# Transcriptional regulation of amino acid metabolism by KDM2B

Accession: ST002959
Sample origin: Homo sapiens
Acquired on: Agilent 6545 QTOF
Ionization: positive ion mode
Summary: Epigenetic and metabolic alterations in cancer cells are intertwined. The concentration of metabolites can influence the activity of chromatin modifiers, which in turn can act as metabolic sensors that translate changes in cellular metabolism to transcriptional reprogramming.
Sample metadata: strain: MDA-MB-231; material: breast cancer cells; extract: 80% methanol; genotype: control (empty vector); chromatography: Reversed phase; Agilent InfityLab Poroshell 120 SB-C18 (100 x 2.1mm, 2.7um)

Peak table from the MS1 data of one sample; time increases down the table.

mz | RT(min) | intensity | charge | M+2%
185.1530 | 13.80 | 1.9e5 | - | -
334.2212 | 13.81 | 1.3e6 | 1 | -
312.2163 | 13.81 | 9.0e5 | 1 | -
317.1949 | 13.81 | 8.4e5 | - | -
201.1268 | 13.81 | 4.8e5 | - | -
340.2473 | 13.81 | 4.5e5 | 1 | -
362.2526 | 13.81 | 3.5e5 | 1 | -
464.3720 | 13.81 | 2.5e5 | - | -
513.9918 | 13.81 | 2.2e5 | 3 | -
331.2106 | 13.81 | 1.9e5 | - | -
227.1997 | 13.82 | 8.6e5 | - | -
153.1271 | 13.82 | 2.0e5 | - | -
318.2799 | 13.83 | 6.5e5 | 1 | -
925.5851 | 13.85 | 3.7e5 | 1 | -
245.1934 | 13.85 | 2.0e5 | - | -
215.1820 | 13.86 | 1.8e5 | - | -
193.1220 | 13.87 | 3.8e5 | - | -
249.1478 | 13.87 | 2.6e5 | - | -
254.1741 | 13.88 | 1.3e6 | - | -
537.2176 | 13.88 | 2.9e5 | 1 | -
443.1117 | 13.88 | 2.3e5 | 1 | -
237.1480 | 13.88 | 1.6e5 | - | -
272.2574 | 13.89 | 5.3e5 | 1 | -
318.2993 | 13.89 | 4.4e5 | 1 | -
352.0804 | 13.89 | 4.2e5 | 1 | -
107.0493 | 13.89 | 3.6e5 | - | -
225.0902 | 13.89 | 3.4e5 | - | -
205.1216 | 13.89 | 2.3e5 | - | -
520.1926 | 13.89 | 1.9e5 | - | -
309.1686 | 13.89 | 1.5e5 | - | -
282.1695 | 13.90 | 8.5e5 | - | -
310.2001 | 13.90 | 2.3e5 | - | -
792.4948 | 13.92 | 1.4e6 | 2 | -
243.1947 | 13.93 | 4.3e5 | - | -
229.1793 | 13.93 | 3.8e5 | - | -
478.2058 | 13.93 | 3.6e5 | 1 | -
242.2110 | 13.93 | 2.8e5 | - | -
346.1275 | 13.93 | 2.2e5 | - | -
534.3435 | 13.93 | 2.1e5 | 3 | -
191.1537 | 13.93 | 2.1e5 | - | -
197.1530 | 13.94 | 4.0e5 | - | -
227.1997 | 13.94 | 2.2e5 | - | -
260.1849 | 13.95 | 1.4e6 | 1 | -
785.4899 | 13.95 | 1.4e6 | 2 | -
523.9944 | 13.95 | 7.3e5 | 3 | -
151.1477 | 13.95 | 3.8e5 | - | -
284.1853 | 13.96 | 4.4e5 | - | -
235.1319 | 13.96 | 4.2e5 | - | -
214.2524 | 13.97 | 1.4e6 | - | -
338.1586 | 13.97 | 2.5e5 | 1 | -
161.0593 | 13.97 | 2.3e5 | - | -
136.0214 | 13.97 | 1.9e5 | - | -
183.1374 | 13.99 | 1.9e5 | - | -
288.2890 | 14.00 | 6.8e5 | - | -
134.9961 | 14.00 | 2.7e5 | - | -
318.2264 | 14.01 | 2.5e5 | - | -
240.1949 | 14.01 | 1.9e5 | - | -
287.2681 | 14.01 | 1.9e5 | - | -
277.2001 | 14.02 | 6.5e5 | - | -
322.2577 | 14.02 | 4.1e5 | - | -
280.1873 | 14.02 | 3.8e5 | - | -
267.1948 | 14.02 | 2.5e5 | - | -
285.2052 | 14.04 | 4.8e5 | - | -
271.1899 | 14.04 | 3.3e5 | - | -
316.2473 | 14.04 | 2.6e5 | - | -
283.2626 | 14.04 | 1.8e5 | - | -
312.1797 | 14.06 | 1.9e5 | - | -
183.1738 | 14.06 | 1.8e5 | - | -
246.2059 | 14.07 | 2.0e5 | 1 | -
533.3240 | 14.08 | 4.6e5 | 1 | -
347.2683 | 14.08 | 1.8e5 | - | -
86.0969 | 14.08 | 1.7e5 | - | -
360.1797 | 14.09 | 9.5e5 | 1 | -
288.2526 | 14.09 | 2.9e5 | - | -
315.1220 | 14.10 | 1.1e6 | 1 | -
285.2892 | 14.10 | 8.7e5 | 1 | -
350.2795 | 14.10 | 1.9e5 | - | -
298.2732 | 14.12 | 1.9e5 | - | -
271.2736 | 14.13 | 3.0e5 | - | -
245.1742 | 14.14 | 9.1e5 | - | -
259.1897 | 14.14 | 8.1e5 | - | -
294.2055 | 14.14 | 8.0e5 | - | -
221.1167 | 14.14 | 6.8e5 | 1 | -
277.1793 | 14.14 | 4.6e5 | - | -
129.1273 | 14.14 | 4.1e5 | - | -
322.2372 | 14.14 | 3.4e5 | 1 | -
253.1790 | 14.14 | 2.8e5 | - | -
267.1563 | 14.14 | 2.5e5 | - | -
270.2614 | 14.14 | 2.2e5 | - | -
181.1583 | 14.14 | 1.6e5 | - | -
186.2210 | 14.15 | 4.4e5 | - | -
426.1324 | 14.17 | 9.0e5 | 1 | -
265.1787 | 14.17 | 5.7e5 | 1 | -
333.2165 | 14.17 | 2.8e5 | - | -
203.1421 | 14.17 | 1.5e5 | - | -
301.2841 | 14.19 | 6.6e5 | - | -
209.1529 | 14.20 | 4.2e5 | - | -
280.1874 | 14.20 | 2.2e5 | - | -
251.1270 | 14.21 | 1.4e6 | - | -
226.1792 | 14.21 | 1.3e6 | - | -
177.0541 | 14.21 | 4.0e5 | - | -
111.1168 | 14.21 | 3.9e5 | - | -
217.1792 | 14.21 | 3.0e5 | - | -
296.1847 | 14.21 | 2.8e5 | - | -
331.2940 | 14.21 | 1.6e5 | - | -
287.1400 | 14.22 | 7.0e5 | - | -
319.1663 | 14.22 | 1.9e5 | - | -
231.0774 | 14.22 | 1.5e5 | - | -
270.3143 | 14.23 | 1.3e6 | 1 | -
357.3102 | 14.23 | 1.8e5 | - | -
490.2792 | 14.24 | 4.3e5 | 1 | -
488.3008 | 14.24 | 2.8e5 | 1 | -
486.2650 | 14.24 | 1.7e5 | - | -
346.3094 | 14.26 | 4.7e5 | 1 | -
252.1711 | 14.26 | 2.9e5 | - | -
136.0212 | 14.26 | 1.8e5 | - | -
310.1999 | 14.27 | 1.6e5 | - | -
256.2624 | 14.28 | 2.1e5 | - | -
220.1454 | 14.29 | 2.4e5 | - | -
288.1950 | 14.29 | 2.1e5 | - | -
219.1735 | 14.29 | 1.6e5 | - | -
318.2989 | 14.30 | 1.9e5 | - | -
466.1745 | 14.30 | 1.9e5 | - | -
136.0614 | 14.30 | 1.7e5 | - | -
309.0913 | 14.34 | 2.2e5 | 1 | -
267.1948 | 14.35 | 2.4e5 | - | -
191.1536 | 14.35 | 2.0e5 | - | -
358.2942 | 14.35 | 1.7e5 | - | -
285.2048 | 14.36 | 2.8e5 | - | -
117.1022 | 14.36 | 2.7e5 | - | -
237.1843 | 14.36 | 2.0e5 | 1 | -
322.1644 | 14.37 | 2.4e5 | - | -
359.2416 | 14.39 | 1.8e5 | - | -
321.1113 | 14.41 | 1.6e5 | - | -
392.2536 | 14.42 | 5.3e5 | 1 | -
409.2808 | 14.42 | 4.9e5 | 1 | -
437.3105 | 14.42 | 1.6e5 | - | -
260.1850 | 14.43 | 8.9e5 | 1 | -
338.2319 | 14.43 | 5.0e5 | 1 | -
426.3201 | 14.43 | 2.1e5 | - | -
287.2208 | 14.44 | 2.6e5 | - | -
229.1430 | 14.44 | 2.2e5 | - | -
302.1957 | 14.47 | 3.2e5 | - | -
151.1477 | 14.47 | 1.7e5 | - | -
225.1953 | 14.48 | 9.5e5 | - | -
185.1530 | 14.49 | 4.6e5 | - | -
167.1427 | 14.49 | 2.3e5 | - | -
202.1797 | 14.49 | 2.3e5 | - | -
153.0907 | 14.49 | 1.8e5 | - | -
254.2106 | 14.50 | 5.6e5 | - | -
288.2891 | 14.50 | 4.4e5 | - | -
317.2793 | 14.50 | 3.4e5 | - | -
111.0805 | 14.50 | 1.9e5 | - | -
229.1793 | 14.50 | 1.8e5 | - | -
311.2324 | 14.50 | 1.8e5 | - | -
220.2052 | 14.51 | 4.1e5 | - | -
506.2019 | 14.51 | 3.1e5 | 1 | -
231.1374 | 14.51 | 2.3e5 | - | -
348.1429 | 14.52 | 2.3e5 | - | -
370.2574 | 14.53 | 2.5e5 | - | -
331.1164 | 14.53 | 2.4e5 | - | -
167.1063 | 14.53 | 1.6e5 | - | -
117.1022 | 14.55 | 2.6e5 | - | -
233.1526 | 14.55 | 2.3e5 | - | -
304.2476 | 14.55 | 1.8e5 | - | -
407.1121 | 14.55 | 1.6e5 | 1 | -
437.0308 | 14.56 | 2.9e5 | 1 | -
318.2263 | 14.56 | 2.6e5 | - | -
353.2215 | 14.56 | 2.1e5 | 1 | -
250.1795 | 14.56 | 1.9e5 | - | -
183.1738 | 14.57 | 2.0e5 | - | -
271.2259 | 14.58 | 4.1e5 | - | -
153.1271 | 14.58 | 1.7e5 | - | -
302.2679 | 14.58 | 1.6e5 | - | -
478.2641 | 14.59 | 5.2e5 | 1 | -
310.1998 | 14.61 | 1.2e6 | 1 | -
282.2055 | 14.61 | 3.5e5 | - | -
443.1117 | 14.61 | 3.4e5 | 1 | -
245.1742 | 14.61 | 2.9e5 | - | -
265.1788 | 14.61 | 2.1e5 | - | -
227.1996 | 14.61 | 1.8e5 | - | -
130.9874 | 14.61 | 1.7e5 | - | -
259.1897 | 14.62 | 3.4e5 | - | -
286.2365 | 14.63 | 2.3e5 | - | -
154.0496 | 14.63 | 2.0e5 | - | -
163.1326 | 14.63 | 2.0e5 | - | -
261.1794 | 14.63 | 2.0e5 | - | -
239.2109 | 14.64 | 3.6e5 | - | -
210.1847 | 14.64 | 1.9e5 | - | -
288.1950 | 14.66 | 2.1e5 | - | -
221.1530 | 14.66 | 1.7e5 | - | -
336.1038 | 14.67 | 4.5e5 | 1 | -
256.2263 | 14.67 | 3.1e5 | - | -
306.1617 | 14.67 | 3.0e5 | 1 | -
375.3003 | 14.67 | 2.9e5 | - | -
267.2673 | 14.67 | 2.0e5 | - | -
319.0775 | 14.67 | 1.7e5 | - | -
233.1891 | 14.69 | 1.3e6 | 1 | -
309.2048 | 14.69 | 4.4e5 | - | -
442.2790 | 14.69 | 4.0e5 | 1 | -
399.1207 | 14.69 | 3.3e5 | 1 | -
279.2312 | 14.69 | 1.6e5 | - | -
372.1755 | 14.69 | 1.6e5 | - | -
326.2312 | 14.69 | 1.5e5 | - | -
355.1486 | 14.70 | 4.8e5 | 1 | -
430.8878 | 14.71 | 9.2e5 | 1 | 82
447.9143 | 14.71 | 8.4e5 | 1 | 84
428.8906 | 14.71 | 5.1e5 | - | -
445.9161 | 14.71 | 4.5e5 | - | -
434.8811 | 14.71 | 3.0e5 | - | -
451.9080 | 14.71 | 3.0e5 | - | -
475.9446 | 14.71 | 2.4e5 | - | -
477.9426 | 14.71 | 2.0e5 | - | -
257.2103 | 14.72 | 1.1e6 | - | -
243.1946 | 14.72 | 9.7e5 | - | -
274.2731 | 14.72 | 2.9e5 | - | -
236.2215 | 14.72 | 2.7e5 | - | -
288.2525 | 14.72 | 2.1e5 | - | -
255.1946 | 14.72 | 2.0e5 | - | -
219.1951 | 14.73 | 2.7e5 | - | -
153.1271 | 14.73 | 1.8e5 | - | -
311.2323 | 14.74 | 6.3e5 | 1 | -
117.1022 | 14.74 | 2.6e5 | - | -
260.2212 | 14.76 | 5.0e5 | 1 | -
136.0213 | 14.77 | 2.1e5 | - | -
197.1895 | 14.77 | 1.9e5 | - | -
181.1583 | 14.77 | 1.5e5 | - | -
271.1317 | 14.78 | 1.3e6 | 1 | -
294.2056 | 14.78 | 8.7e5 | - | -
289.0849 | 14.78 | 4.4e5 | - | -
299.2208 | 14.78 | 3.5e5 | - | -
221.1167 | 14.78 | 2.6e5 | - | -
322.2370 | 14.78 | 2.0e5 | - | -
262.2008 | 14.79 | 9.3e5 | 1 | -
285.2051 | 14.79 | 4.9e5 | - | -
302.2317 | 14.79 | 3.5e5 | 1 | -
117.0910 | 14.79 | 2.8e5 | - | -
111.1169 | 14.79 | 2.1e5 | - | -
211.1689 | 14.80 | 7.1e5 | 1 | -
376.2689 | 14.80 | 4.8e5 | 1 | -
267.1948 | 14.80 | 4.5e5 | - | -
310.1999 | 14.80 | 4.0e5 | - | -
320.2426 | 14.80 | 2.8e5 | - | -
359.2416 | 14.80 | 2.3e5 | - | -
352.2214 | 14.84 | 5.9e5 | - | -
335.1953 | 14.84 | 5.7e5 | 1 | -
380.2532 | 14.84 | 2.3e5 | - | -
272.2573 | 14.84 | 2.1e5 | - | -
287.2208 | 14.85 | 5.6e5 | - | -
276.2156 | 14.85 | 5.4e5 | - | -
259.1897 | 14.85 | 2.5e5 | - | -
273.2054 | 14.85 | 2.1e5 | - | -
483.1430 | 14.86 | 1.0e6 | 1 | 7
262.2370 | 14.86 | 3.1e5 | - | -
324.2157 | 14.86 | 1.7e5 | - | -
297.2413 | 14.87 | 3.1e5 | 1 | -
322.2002 | 14.87 | 2.0e5 | - | -
314.2681 | 14.87 | 1.8e5 | - | -
104.1071 | 14.90 | 5.9e5 | - | -
197.1530 | 14.91 | 1.6e5 | - | -
269.2582 | 14.92 | 5.0e5 | 1 | -
291.1948 | 14.92 | 2.2e5 | - | -
302.1383 | 14.92 | 2.0e5 | - | -
349.1059 | 14.93 | 1.2e6 | 1 | -
253.2153 | 14.93 | 2.1e5 | - | -
354.2837 | 14.94 | 3.6e5 | 1 | -
421.1271 | 14.97 | 3.1e5 | 1 | -
240.2314 | 14.97 | 2.5e5 | - | -
272.2211 | 14.97 | 2.1e5 | 1 | -
198.1849 | 14.97 | 1.8e5 | - | -
236.0735 | 14.98 | 6.6e5 | - | -
322.2371 | 14.98 | 2.6e5 | 1 | -
277.1793 | 14.99 | 1.4e6 | 1 | -
161.0957 | 14.99 | 1.2e6 | 1 | -
203.1060 | 14.99 | 8.2e5 | 1 | -
294.2051 | 14.99 | 8.0e5 | - | -
221.1167 | 14.99 | 6.1e5 | 1 | -
238.1434 | 14.99 | 2.0e5 | - | -
293.1739 | 15.00 | 3.9e5 | - | -
372.1346 | 15.01 | 1.4e6 | 1 | -
313.2365 | 15.01 | 5.7e5 | 1 | -
400.1669 | 15.01 | 4.0e5 | 1 | -
295.2260 | 15.01 | 3.8e5 | - | -
358.2942 | 15.01 | 1.6e5 | - | -
374.1585 | 15.02 | 1.5e5 | 1 | -
270.2416 | 15.05 | 4.7e5 | - | -
256.2993 | 15.05 | 1.7e5 | - | -
470.2743 | 15.06 | 1.3e6 | 1 | 4
404.2639 | 15.06 | 4.7e5 | 1 | -
322.2002 | 15.06 | 4.5e5 | 1 | -
130.9874 | 15.06 | 1.8e5 | - | -
350.2314 | 15.06 | 1.6e5 | - | -
302.3041 | 15.07 | 1.2e6 | 1 | -
305.1733 | 15.07 | 7.8e5 | 1 | -
283.2732 | 15.07 | 4.1e5 | 1 | -
234.1613 | 15.08 | 1.2e6 | - | -
274.2366 | 15.08 | 3.2e5 | - | -
329.1523 | 15.08 | 2.9e5 | 1 | -
301.1764 | 15.09 | 1.1e6 | 1 | -
379.1190 | 15.09 | 6.2e5 | 1 | -
336.1038 | 15.09 | 3.5e5 | 1 | -
363.1464 | 15.09 | 2.8e5 | - | -
620.3623 | 15.09 | 2.8e5 | 1 | -
310.2360 | 15.09 | 1.6e5 | - | -
365.1402 | 15.11 | 6.7e5 | 1 | -
267.2673 | 15.11 | 2.2e5 | - | -
139.0751 | 15.12 | 1.7e5 | - | -
362.2521 | 15.13 | 4.5e5 | 1 | -
251.1997 | 15.13 | 1.6e5 | - | -
345.2258 | 15.14 | 3.7e5 | - | -
104.0755 | 15.14 | 2.7e5 | - | -
343.1529 | 15.14 | 1.9e5 | - | -
360.1798 | 15.14 | 1.9e5 | - | -
483.1429 | 15.14 | 1.7e5 | - | -
221.1527 | 15.14 | 1.7e5 | - | -
197.1894 | 15.14 | 1.6e5 | - | -
288.1951 | 15.15 | 2.3e5 | - | -
285.2411 | 15.15 | 1.7e5 | - | -
117.1022 | 15.18 | 2.7e5 | - | -
853.2250 | 15.18 | 1.8e5 | - | -
104.1070 | 15.19 | 3.4e5 | - | -
527.0421 | 15.19 | 2.9e5 | 1 | -
449.0988 | 15.19 | 2.2e5 | 1 | -
281.2469 | 15.19 | 1.6e5 | - | -
223.0630 | 15.20 | 6.3e5 | - | -
274.1999 | 15.20 | 3.9e5 | - | -
318.2989 | 15.21 | 8.6e5 | 1 | -
162.9886 | 15.22 | 8.3e5 | - | -
262.2007 | 15.22 | 4.0e5 | - | -
130.9626 | 15.22 | 1.8e5 | - | -
225.1840 | 15.23 | 5.7e5 | - | -
117.0909 | 15.23 | 2.5e5 | - | -
330.2624 | 15.26 | 5.3e5 | - | -
174.9878 | 15.26 | 2.1e5 | - | -
197.1891 | 15.26 | 1.8e5 | - | -
333.1180 | 15.26 | 1.8e5 | - | -
352.2952 | 15.27 | 1.4e6 | 1 | -
557.4059 | 15.27 | 1.2e6 | 1 | -
301.1880 | 15.27 | 1.0e6 | - | -
379.1306 | 15.27 | 7.4e5 | 1 | -
163.1115 | 15.27 | 5.9e5 | 1 | -
366.2744 | 15.27 | 4.3e5 | - | -
267.1950 | 15.27 | 3.2e5 | - | -
302.2317 | 15.27 | 3.1e5 | - | -
285.2047 | 15.27 | 2.8e5 | - | -
317.2673 | 15.27 | 2.3e5 | - | -
363.1576 | 15.27 | 2.0e5 | - | -
130.9873 | 15.27 | 2.0e5 | - | -
299.2576 | 15.27 | 1.8e5 | - | -
332.1187 | 15.28 | 7.2e5 | - | -
409.1301 | 15.28 | 2.3e5 | - | -
315.0916 | 15.28 | 2.0e5 | - | -
221.1167 | 15.29 | 1.2e6 | 1 | -
191.0848 | 15.29 | 1.1e6 | - | -
147.0437 | 15.29 | 4.4e5 | - | -
203.1060 | 15.29 | 2.5e5 | - | -
139.1113 | 15.29 | 1.6e5 | - | -
239.2109 | 15.30 | 1.3e6 | 1 | -
274.2730 | 15.30 | 2.9e5 | 1 | -
101.0963 | 15.30 | 2.3e5 | - | -
272.2576 | 15.30 | 1.6e5 | - | -
153.0907 | 15.30 | 1.6e5 | - | -
270.2415 | 15.30 | 1.5e5 | - | -
276.2166 | 15.31 | 4.4e5 | - | -
193.1583 | 15.31 | 4.0e5 | - | -
294.2421 | 15.31 | 3.5e5 | - | -
374.3407 | 15.31 | 2.8e5 | 1 | -
136.0213 | 15.31 | 2.4e5 | - | -
181.1583 | 15.31 | 2.0e5 | - | -
273.2054 | 15.33 | 8.8e5 | - | -
300.2889 | 15.33 | 2.9e5 | - | -
216.1952 | 15.33 | 2.5e5 | - | -
297.2887 | 15.35 | 9.6e5 | 1 | -
282.2055 | 15.35 | 2.6e5 | - | -
288.1950 | 15.35 | 2.4e5 | - | -
329.3145 | 15.35 | 1.7e5 | - | -
515.5490 | 15.36 | 2.8e5 | - | -
411.1215 | 15.36 | 2.5e5 | 1 | -
130.9626 | 15.36 | 2.1e5 | - | -
223.0629 | 15.40 | 6.3e5 | - | -
274.2365 | 15.41 | 7.5e5 | 1 | -
302.2678 | 15.41 | 3.1e5 | - | -
284.2942 | 15.41 | 2.4e5 | - | -
143.0698 | 15.41 | 1.8e5 | - | -
360.1798 | 15.42 | 1.5e6 | 1 | -
163.0748 | 15.42 | 1.3e6 | - | -
343.1527 | 15.42 | 1.1e6 | 1 | -
115.0753 | 15.42 | 4.7e5 | - | -
413.2297 | 15.42 | 4.3e5 | 1 | -
388.2105 | 15.42 | 2.3e5 | - | -
101.0599 | 15.42 | 2.0e5 | - | -
458.1799 | 15.43 | 9.5e5 | 1 | -
209.1529 | 15.43 | 2.9e5 | - | -
431.3829 | 15.45 | 5.0e5 | 1 | -
227.1997 | 15.45 | 4.4e5 | - | -
375.2182 | 15.45 | 4.3e5 | - | -
327.2518 | 15.45 | 1.9e5 | - | -
256.2627 | 15.45 | 1.7e5 | - | -
177.0066 | 15.45 | 1.6e5 | - | -
173.1319 | 15.45 | 1.6e5 | - | -
